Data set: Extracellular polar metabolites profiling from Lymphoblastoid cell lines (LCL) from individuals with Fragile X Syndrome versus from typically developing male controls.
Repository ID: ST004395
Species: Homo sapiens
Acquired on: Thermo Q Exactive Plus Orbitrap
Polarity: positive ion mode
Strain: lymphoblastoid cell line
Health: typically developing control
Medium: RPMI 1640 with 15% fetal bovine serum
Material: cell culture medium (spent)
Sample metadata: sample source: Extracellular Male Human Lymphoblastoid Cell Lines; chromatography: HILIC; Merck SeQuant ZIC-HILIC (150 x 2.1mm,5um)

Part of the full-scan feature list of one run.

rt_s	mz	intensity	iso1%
370	242.158	4.0e4	-
370	191.081	3.8e4	-
370	268.176	3.6e4	-
370	142.134	3.4e4	-
372	204.087	4.6e5	8
372	128.954	4.1e5	-
372	178.086	4.0e5	-
372	222.097	2.6e5	-
372	144.065	1.7e5	-
372	307.111	1.4e5	-
372	519.370	9.0e4	-
372	185.027	8.2e4	-
372	334.222	8.0e4	-
372	282.048	7.2e4	-
372	213.123	6.5e4	-
372	118.032	6.5e4	-
372	169.097	5.8e4	-
372	184.108	5.7e4	-
372	203.081	5.5e4	-
372	120.102	5.0e4	-
372	213.159	4.2e4	-
372	147.055	4.2e4	-
372	167.118	3.9e4	-
373	81.070	5.1e4	-
373	188.092	4.9e4	-
373	170.129	4.7e4	-
373	231.117	3.9e4	-
373	133.101	3.9e4	-
373	116.119	3.7e4	-
374	140.082	1.6e5	-
374	163.098	9.4e4	-
374	186.112	8.2e4	-
374	166.064	7.5e4	-
374	157.994	6.5e4	-
374	87.056	5.8e4	-
374	113.111	5.6e4	-
374	132.097	5.4e4	-
374	142.097	5.1e4	-
374	102.067	4.9e4	-
374	113.104	4.4e4	-
374	173.092	4.1e4	-
374	229.191	3.7e4	-
374	133.076	3.4e4	-
376	157.061	1.7e5	-
376	122.071	1.6e5	-
376	172.133	1.3e5	-
376	173.071	1.1e5	-
376	120.066	9.8e4	-
376	138.066	9.4e4	-
376	154.097	8.5e4	-
376	167.093	5.7e4	-
376	175.098	5.5e4	-
376	134.071	5.1e4	-
377	119.086	6.9e4	-
377	153.066	3.5e4	-
379	128.954	4.7e5	-
379	224.112	1.7e5	-
379	87.044	9.7e4	-
379	246.094	8.7e4	-
379	180.102	6.1e4	-
379	133.079	5.5e4	-
379	159.100	5.0e4	-
379	227.086	4.8e4	-
379	107.967	4.7e4	-
379	211.108	3.0e4	-
380	282.119	3.8e5	17
380	230.113	3.4e5	-
380	136.087	1.3e5	-
380	226.012	1.1e5	-
380	205.131	1.0e5	-
380	175.090	4.8e4	-
380	88.095	4.5e4	-
380	181.108	4.0e4	-
380	186.944	3.4e4	-
380	120.972	3.2e4	-
382	115.964	2.5e5	-
382	126.128	9.9e4	-
382	168.065	9.3e4	-
382	168.077	9.1e4	-
382	709.513	8.4e4	-
382	144.927	7.9e4	-
382	141.051	7.7e4	-
382	150.077	7.6e4	-
382	295.128	6.4e4	-
382	107.061	4.8e4	-
382	154.050	4.0e4	-
382	399.250	3.4e4	-
382	150.991	3.2e4	-
383	261.144	1.7e5	-
383	101.071	1.5e5	-
383	162.112	1.4e5	-
383	117.960	9.9e4	-
383	88.079	5.5e4	-
383	188.128	4.3e4	-
385	74.024	4.1e5	-
385	179.093	5.0e4	-
385	684.200	4.8e4	-
385	127.098	3.9e4	-
385	122.006	3.2e4	-
386	267.058	3.2e5	-
386	116.107	3.2e5	-
386	178.107	1.1e5	-
386	217.068	8.0e4	-
386	197.004	7.0e4	-
386	153.041	5.8e4	-
386	260.124	4.5e4	-
386	310.130	4.4e4	-
386	184.206	4.1e4	-
387	144.982	4.5e5	-
387	158.129	2.8e5	-
387	127.050	2.3e5	-
387	146.980	1.9e5	-
387	113.112	7.5e4	-
387	269.211	5.0e4	-
387	220.133	4.4e4	-
387	163.042	4.1e4	-
387	203.052	3.9e4	-
387	152.107	3.5e4	-
389	168.138	4.2e4	-
390	257.074	4.0e5	-
390	284.196	2.7e5	20
390	267.173	1.7e5	-
390	216.084	1.2e5	-
390	221.074	8.3e4	-
390	220.040	6.8e4	-
390	200.128	6.0e4	-
390	202.043	5.9e4	-
390	163.133	5.0e4	-
390	113.060	4.7e4	-
390	313.175	3.7e4	-
390	168.102	3.4e4	-
392	175.023	3.0e5	-
392	118.092	2.0e5	-
392	158.081	1.1e5	-
392	141.983	9.7e4	-
392	273.048	8.1e4	-
392	216.098	7.9e4	-
392	260.052	6.9e4	-
392	617.178	6.5e4	-
392	129.055	6.0e4	-
392	196.064	5.8e4	-
392	118.099	5.8e4	-
392	113.103	5.6e4	-
392	146.165	5.2e4	-
392	190.050	4.9e4	-
392	212.084	4.8e4	-
392	153.077	3.7e4	-
393	89.079	4.2e5	-
393	162.050	3.8e5	-
393	313.066	2.6e5	-
393	119.084	1.6e5	-
393	198.124	1.3e5	-
393	73.078	1.3e5	-
393	175.119	1.2e5	-
393	320.143	1.1e5	-
393	110.060	1.0e5	-
393	315.062	9.2e4	-
393	214.099	8.3e4	-
393	257.056	7.2e4	-
393	182.084	7.1e4	-
393	418.177	6.1e4	-
393	157.170	5.6e4	-
393	218.138	5.5e4	-
393	101.060	5.5e4	-
393	171.032	5.1e4	-
393	358.233	4.9e4	-
393	216.066	4.3e4	-
393	165.102	4.3e4	-
393	136.062	4.2e4	-
395	291.085	3.3e5	-
395	128.082	1.8e5	-
395	222.108	1.8e5	-
395	405.189	1.4e5	-
395	293.080	1.4e5	-
395	140.118	1.4e5	-
395	258.054	1.3e5	-
395	190.126	7.1e4	-
395	374.213	7.0e4	-
395	221.092	6.5e4	-
395	101.116	5.8e4	-
395	159.121	5.6e4	-
395	319.108	5.0e4	-
395	326.378	4.3e4	-
395	140.038	4.0e4	-
396	256.059	3.1e5	-
396	298.161	1.3e5	-
396	112.100	1.0e5	-
396	231.076	6.6e4	-
396	148.087	6.1e4	-
396	279.116	5.6e4	-
396	95.086	5.5e4	-
396	301.110	5.3e4	-
396	271.143	5.1e4	-
396	132.981	4.0e4	-
398	118.083	3.1e5	-
398	159.113	2.5e5	-
398	278.123	1.8e5	-
398	217.154	1.0e5	-
398	156.138	9.9e4	-
398	452.127	9.7e4	-
